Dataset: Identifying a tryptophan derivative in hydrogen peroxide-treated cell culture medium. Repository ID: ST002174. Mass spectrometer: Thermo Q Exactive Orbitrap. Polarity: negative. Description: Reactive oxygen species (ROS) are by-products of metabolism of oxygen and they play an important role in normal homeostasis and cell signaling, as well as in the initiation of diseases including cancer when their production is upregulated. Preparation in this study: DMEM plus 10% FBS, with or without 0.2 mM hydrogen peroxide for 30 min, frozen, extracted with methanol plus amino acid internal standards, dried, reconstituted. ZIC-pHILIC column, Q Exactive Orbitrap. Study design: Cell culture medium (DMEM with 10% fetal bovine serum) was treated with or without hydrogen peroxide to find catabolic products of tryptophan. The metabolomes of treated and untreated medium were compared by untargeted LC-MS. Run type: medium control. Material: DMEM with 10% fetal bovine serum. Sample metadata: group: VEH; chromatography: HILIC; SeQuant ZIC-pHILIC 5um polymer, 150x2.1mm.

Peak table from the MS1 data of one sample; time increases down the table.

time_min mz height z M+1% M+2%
24.37 134.984 9.7e4 - - -
24.37 101.980 7.5e4 - - -
24.37 182.955 4.2e4 - - -
24.37 91.005 3.1e4 - - -
24.40 264.899 1.0e5 - - -
24.40 204.913 7.7e4 - - -
24.40 196.935 6.7e4 - - -
24.40 905.069 5.0e4 - - -
24.40 286.047 4.5e4 - - -
24.40 224.915 4.2e4 - - -
24.40 158.943 4.2e4 - - -
24.40 101.040 2.7e4 - - -
24.43 262.907 1.9e5 - - -
24.43 394.851 8.8e4 - - -
24.43 244.905 7.6e4 - - -
24.43 286.922 7.0e4 - - -
24.43 350.870 5.7e4 - - -
24.47 336.889 1.4e5 - - -
24.47 224.906 1.3e5 - - -
24.47 180.925 1.0e5 - - -
24.47 74.268 1.0e5 - - -
24.47 333.899 7.0e4 - - -
24.47 163.072 4.9e4 - - -
24.50 450.842 1.3e5 - - -
24.50 692.835 1.3e5 - - -
24.50 379.874 1.2e5 - - -
24.50 292.908 1.0e5 - - -
24.50 116.933 9.3e4 - - -
24.50 80.069 7.8e4 - - -
24.50 78.487 6.8e4 - - -
24.54 313.918 1.8e5 - - -
24.54 166.917 1.8e5 - - -
24.54 442.859 1.7e5 - - -
24.54 166.996 1.5e5 - - -
24.54 353.888 1.4e5 - - -
24.54 353.540 1.1e5 - - -
24.54 628.514 1.1e5 - - -
24.54 133.886 1.0e5 - - -
24.54 362.891 1.0e5 - - -
24.54 418.866 9.1e4 - - -
24.54 269.005 8.0e4 - - -
24.54 79.998 7.3e4 - - -
24.54 141.980 7.0e4 - - -
24.54 67.604 6.7e4 - - -
24.57 714.816 1.9e5 - - -
24.57 314.913 1.5e5 - - -
24.57 82.974 1.4e5 - - -
24.57 314.918 1.3e5 - - -
24.57 258.559 1.2e5 - - -
24.57 789.781 1.2e5 - - -
24.57 85.453 1.2e5 - - -
24.57 268.844 1.1e5 - - -
24.57 346.888 1.0e5 - - -
24.57 121.881 9.9e4 - - -
24.57 472.840 9.4e4 - - -
24.57 71.541 9.3e4 - - -
24.57 194.646 8.8e4 - - -
24.57 373.885 8.2e4 - - -
24.57 648.119 8.1e4 - - -
24.57 138.424 7.7e4 - - -
24.57 273.142 7.6e4 - - -
24.57 140.947 6.9e4 - - -
24.57 556.238 6.7e4 - - -
24.60 335.009 2.0e5 - - -
24.60 747.791 2.0e5 - - -
24.60 163.073 1.9e5 - - -
24.60 931.695 1.8e5 - - -
24.60 767.416 1.7e5 - - -
24.60 864.720 1.7e5 - - -
24.60 685.791 1.7e5 - - -
24.60 719.097 1.7e5 - - -
24.60 800.772 1.6e5 - - -
24.60 527.331 1.6e5 2 60 -
24.60 122.992 1.6e5 - - -
24.60 84.990 1.6e5 - - -
24.60 303.909 1.6e5 - - -
24.60 725.808 1.5e5 - - -
24.60 983.674 1.5e5 - - -
24.60 683.775 1.4e5 - - -
24.60 229.121 1.4e5 - - -
24.60 608.852 1.4e5 - - -
24.60 619.843 1.3e5 - - -
24.60 842.764 1.3e5 - - -
24.60 123.016 1.3e5 - - -
24.60 112.022 1.2e5 - - -
24.60 855.727 1.2e5 - - -
24.60 399.870 1.2e5 - - -
24.60 745.817 1.2e5 - - -
24.60 101.040 1.1e5 - - -
24.60 695.309 1.1e5 - - -
24.60 226.267 1.1e5 - - -
24.60 69.786 1.1e5 - - -
24.60 527.844 1.0e5 - - -
24.60 186.998 9.8e4 - - -
24.60 368.012 9.8e4 - - -
24.60 78.487 9.8e4 - - -
24.60 134.594 9.7e4 - - -
24.60 860.049 9.6e4 - - -
24.60 950.689 9.5e4 - - -
24.60 320.903 9.5e4 - - -
24.60 853.754 9.5e4 - - -
24.60 279.341 9.4e4 - - -
24.60 162.845 9.1e4 - - -
24.60 228.744 8.6e4 - - -
24.60 228.742 8.6e4 - - -
24.60 88.386 8.5e4 - - -
24.60 705.773 7.8e4 - - -
24.60 473.847 7.8e4 - - -
24.60 100.563 7.7e4 - - -
24.60 295.180 7.7e4 - - -
24.60 92.824 7.3e4 - - -
24.60 206.895 6.7e4 - - -
24.60 69.836 6.3e4 - - -
24.60 225.968 6.0e4 - - -
24.60 335.231 5.6e4 - - -
24.60 398.895 5.2e4 - - -
24.64 454.352 1.9e5 2 84 -
24.64 421.379 1.9e5 2 84 -
24.64 326.406 1.7e5 - - -
24.64 772.247 1.6e5 - - -
24.64 93.018 1.5e5 - - -
24.64 739.261 1.5e5 2 97 -
24.64 68.601 1.5e5 - - -
24.64 311.930 1.4e5 - - -
24.64 822.754 1.3e5 - - -
24.64 838.060 1.3e5 - - -
24.64 452.380 1.2e5 - - -
24.64 688.138 1.1e5 - - -
24.64 580.326 1.1e5 - - -
24.64 432.857 1.1e5 - - -
24.64 366.884 1.1e5 - - -
24.64 184.921 1.0e5 - - -
24.64 485.353 9.9e4 - - -
24.64 703.515 8.9e4 - - -
24.64 436.835 8.7e4 - - -
24.64 873.382 8.4e4 - - -
24.64 223.510 7.2e4 - - -
24.64 331.894 6.8e4 - - -
24.64 131.310 6.7e4 - - -
24.64 68.959 6.6e4 - - -
24.64 163.034 5.8e4 - - -
24.67 780.764 1.8e5 - - -
24.67 672.826 1.7e5 - - -
24.67 516.353 1.7e5 - - -
24.67 577.852 1.7e5 - - -
24.67 283.906 1.7e5 - - -
24.67 695.466 1.6e5 - - -
24.67 208.953 1.5e5 - - -
24.67 410.388 1.4e5 2 44 -
24.67 548.829 1.4e5 - - -
24.67 655.291 1.3e5 - - -
24.67 905.065 1.3e5 - - -
24.67 85.453 1.2e5 - - -
24.67 461.770 1.2e5 - - -
24.67 664.310 1.2e5 - - -
24.67 558.345 1.2e5 2 58 -
24.67 502.887 1.2e5 - - -
24.67 727.781 1.2e5 - - -
24.67 81.990 1.2e5 - - -
24.67 367.753 1.2e5 - - -
24.67 133.887 1.2e5 - - -
24.67 798.800 1.1e5 - - -
24.67 809.790 1.1e5 - - -
24.67 201.335 1.1e5 - - -
24.67 157.131 1.1e5 - - -
24.67 710.120 9.1e4 - - -
24.67 78.294 8.8e4 - - -
24.67 168.972 8.8e4 - - -
24.67 820.781 8.7e4 - - -
24.67 100.564 8.4e4 - - -
24.67 702.791 8.3e4 - - -
24.67 507.334 8.1e4 - - -
24.67 440.692 7.6e4 3 112 -
24.67 778.787 7.1e4 - - -
24.67 93.243 6.7e4 - - -
24.67 77.329 6.5e4 - - -
24.67 230.556 6.1e4 - - -
24.71 758.756 2.0e5 - - -
24.71 632.807 1.9e5 - - -
24.71 833.745 1.9e5 - - -
24.71 418.905 1.8e5 - - -
24.71 789.406 1.8e5 - - -
24.71 463.370 1.8e5 - - -
24.71 261.918 1.8e5 - - -
24.71 527.343 1.7e5 - - -
24.71 143.990 1.7e5 - - -
24.71 696.781 1.7e5 - - -
24.71 811.765 1.7e5 - - -
24.71 866.719 1.5e5 - - -
24.71 825.229 1.4e5 - - -
24.71 505.362 1.4e5 - - -
24.71 703.825 1.3e5 - - -
24.71 813.736 1.2e5 - - -
24.71 353.544 1.1e5 - - -
24.71 628.524 1.1e5 - - -
24.71 279.345 1.1e5 - - -
24.71 91.416 1.1e5 - - -
24.71 182.999 1.1e5 - - -
24.71 738.114 1.1e5 - - -
24.71 226.269 1.1e5 - - -
24.71 115.444 9.2e4 - - -
24.71 100.929 8.8e4 - - -
24.71 402.883 8.7e4 - - -
24.71 365.869 8.6e4 - - -
24.71 189.080 8.4e4 - - -
24.71 692.783 8.1e4 - - -
24.71 80.024 7.4e4 - - -
24.71 708.803 6.4e4 - - -
24.71 73.259 5.9e4 - - -
24.71 204.970 5.8e4 - - -
24.71 919.700 5.3e4 - - -
24.71 81.968 5.0e4 - - -
24.74 364.873 2.0e5 - - -
24.74 124.971 2.0e5 - - -
24.74 311.891 1.9e5 - - -
24.74 348.002 1.7e5 - - -
24.74 145.006 1.7e5 - - -
24.74 792.243 1.5e5 - - -
24.74 384.876 1.5e5 - - -
24.74 150.961 1.5e5 - - -
24.74 569.335 1.2e5 2 97 -
24.74 241.921 1.2e5 - - -
24.74 611.327 1.1e5 - - -
24.74 185.013 1.1e5 - - -
24.74 326.892 1.1e5 - - -
24.74 494.371 8.5e4 - - -
24.74 538.334 8.0e4 - - -
24.74 385.866 7.9e4 - - -
24.74 187.000 7.6e4 - - -
24.74 507.038 7.0e4 - - -
24.74 864.746 6.9e4 - - -
24.74 161.951 5.8e4 - - -
24.78 397.860 1.9e5 - - -
24.78 303.903 1.6e5 - - -
24.78 242.945 9.4e4 - - -
24.78 283.913 8.3e4 - - -
24.81 207.953 1.7e5 - - -
24.81 334.788 1.5e5 - - -
24.81 296.919 1.2e5 - - -
24.81 88.387 6.6e4 - - -
24.81 178.962 6.3e4 - - -
24.81 406.871 5.6e4 - - -
24.84 400.725 1.9e5 - - -
24.84 652.816 1.8e5 - - -
24.84 144.943 1.1e5 - - -
24.84 417.856 1.1e5 - - -
24.84 238.913 1.1e5 - - -
24.84 364.880 1.0e5 - - -
24.84 347.769 8.6e4 - - -
24.84 312.887 8.3e4 - - -
24.84 500.816 6.2e4 - - -
24.84 355.873 5.5e4 - - -
24.86 356.885 1.9e5 - - -
24.86 122.942 1.8e5 - - -
24.86 250.920 1.7e5 - - -
24.86 184.922 8.6e4 - - -
24.86 398.873 6.9e4 - - -
24.86 79.998 5.0e4 - - -
24.88 292.908 1.1e5 - - -
24.88 83.024 9.9e4 - - -
24.88 434.844 7.1e4 - - -
24.88 86.024 5.0e4 - - -
24.90 336.889 1.3e5 1 25 -
24.90 114.935 1.3e5 - - -
24.90 332.901 1.1e5 - - -
24.90 255.233 8.3e4 - - -
24.90 333.886 3.9e4 - - -
24.90 141.008 3.8e4 - - -
24.92 122.991 1.6e5 - - -
24.92 166.996 1.3e5 - - -
24.92 310.877 5.8e4 - - -
24.92 229.120 4.7e4 - - -
24.92 212.957 4.1e4 - - -
24.92 225.968 2.5e4 - - -
24.94 328.879 1.5e5 - - -
24.94 226.936 4.8e4 - - -
24.94 240.949 3.9e4 - - -
24.94 353.545 3.8e4 - - -
24.94 98.966 3.6e4 - - -
24.94 434.856 3.6e4 - - -
24.94 432.857 2.3e4 - - -
24.96 312.902 9.2e4 - - -
24.96 196.935 6.5e4 - - -
24.96 162.847 5.6e4 - - -
24.96 101.060 4.9e4 - - -
24.96 283.264 4.8e4 - - -
24.98 262.907 1.8e5 - - -
24.98 158.934 1.4e5 - - -
24.98 286.922 7.5e4 - - -
24.98 389.871 5.0e4 - - -
24.98 182.955 4.4e4 - - -
24.98 141.965 2.6e4 - - -
24.98 101.021 2.0e4 - - -
25.00 246.930 1.9e5 - - -
25.00 266.929 1.4e5 - - -
25.00 318.922 2.9e4 - - -
25.00 683.442 2.5e4 - - -
25.02 178.975 6.1e4 - - -
25.02 278.930 2.3e4 - - -
25.04 122.992 3.7e4 - - -
25.04 68.013 2.0e4 - - -
25.06 135.944 2.4e4 - - -
25.08 140.965 1.9e5 - - -
25.08 134.984 1.0e5 - - -
25.08 286.047 6.2e4 - - -
25.08 146.985 4.8e4 - - -
25.08 142.962 3.1e4 - - -
25.11 105.935 1.8e5 - - -
25.11 100.967 1.0e5 - - -
25.11 160.964 6.0e4 - - -
25.13 114.901 1.9e4 - - -
25.15 91.039 1.3e5 - - -
25.15 101.980 6.4e4 - - -
25.15 194.952 5.5e4 - - -
25.17 105.935 1.6e5 - - -
25.19 389.871 2.6e4 2 37 -
25.24 93.018 7.5e4 - - -
25.24 95.985 2.0e4 - - -
25.26 408.855 2.6e4 - - -
25.29 101.003 3.6e4 - - -
25.31 116.927 4.5e4 - - -
25.31 194.905 2.6e4 - - -
25.31 355.873 2.5e4 - - -
25.33 154.946 4.3e4 - - -
25.33 235.953 1.9e4 - - -
25.35 416.842 5.4e4 - - -
25.35 250.948 2.8e4 - - -
25.35 173.957 2.7e4 - - -
25.35 174.954 1.9e4 - - -
25.38 95.985 2.0e5 - - -
25.38 310.878 1.0e5 - - -
25.38 350.870 6.7e4 - - -
25.38 288.896 2.6e4 - - -
25.38 91.005 2.6e4 - - -
25.40 244.906 1.6e5 - - -
25.40 432.816 3.3e4 - - -
25.42 366.844 4.0e4 - - -
25.45 91.039 1.3e5 - - -
25.45 178.933 1.2e5 - - -
25.45 326.852 7.0e4 - - -
25.45 238.889 4.8e4 - - -
25.45 98.966 3.0e4 - - -
25.45 448.790 2.8e4 - - -
25.45 196.931 2.4e4 - - -
25.47 260.880 1.4e5 - - -
25.47 342.825 6.8e4 - - -
25.47 304.870 3.7e4 - - -
25.47 382.818 3.0e4 - - -
25.47 162.939 2.7e4 - - -
25.47 404.826 2.5e4 - - -
25.50 94.996 4.8e4 - - -
25.50 398.792 2.3e4 - - -
25.62 107.035 6.5e4 - - -
25.62 132.056 3.6e4 - - -
25.62 122.035 2.6e4 - - -
25.62 148.051 2.4e4 - - -
25.62 136.051 2.3e4 - - -
25.62 216.931 2.2e4 - - -
25.62 163.062 2.1e4 - - -
25.64 116.981 1.6e5 - - -
25.64 93.018 7.5e4 - - -
25.64 160.985 7.0e4 - - -
25.64 140.939 4.3e4 - - -
25.64 140.004 4.2e4 - - -
25.64 96.001 4.1e4 - - -
25.64 72.980 2.6e4 - - -
25.66 92.024 5.0e4 - - -
25.66 244.931 2.5e4 - - -
25.69 194.949 8.5e4 - - -
25.69 232.905 6.7e4 - - -
25.69 202.917 5.7e4 - - -
25.69 210.926 5.1e4 - - -
25.69 458.756 3.6e4 - - -
25.69 270.849 3.0e4 - - -
25.71 160.911 8.1e4 - - -
25.71 382.844 6.0e4 - - -
25.71 236.794 5.6e4 - - -
25.71 414.766 5.4e4 - - -
25.71 95.967 4.6e4 - - -
25.71 198.853 4.2e4 - - -
25.71 150.958 3.8e4 - - -
25.71 340.814 3.7e4 - - -
25.71 91.005 3.2e4 - - -
25.71 157.939 3.1e4 - - -
25.71 72.957 3.0e4 - - -
25.71 194.936 2.9e4 - - -
25.71 154.879 1.9e4 - - -
25.71 620.713 1.9e4 - - -
25.73 134.915 1.5e5 - - -
25.73 74.967 1.4e5 - - -
25.73 194.907 1.3e5 - - -
25.73 254.871 1.1e5 - - -
25.73 536.731 8.9e4 - - -
25.73 360.862 7.7e4 - - -
25.73 93.018 7.3e4 - - -
25.73 512.686 5.6e4 - - -
25.73 184.929 5.4e4 - - -
25.73 94.962 4.7e4 - - -
25.73 218.914 4.7e4 - - -
25.73 150.946 3.9e4 - - -
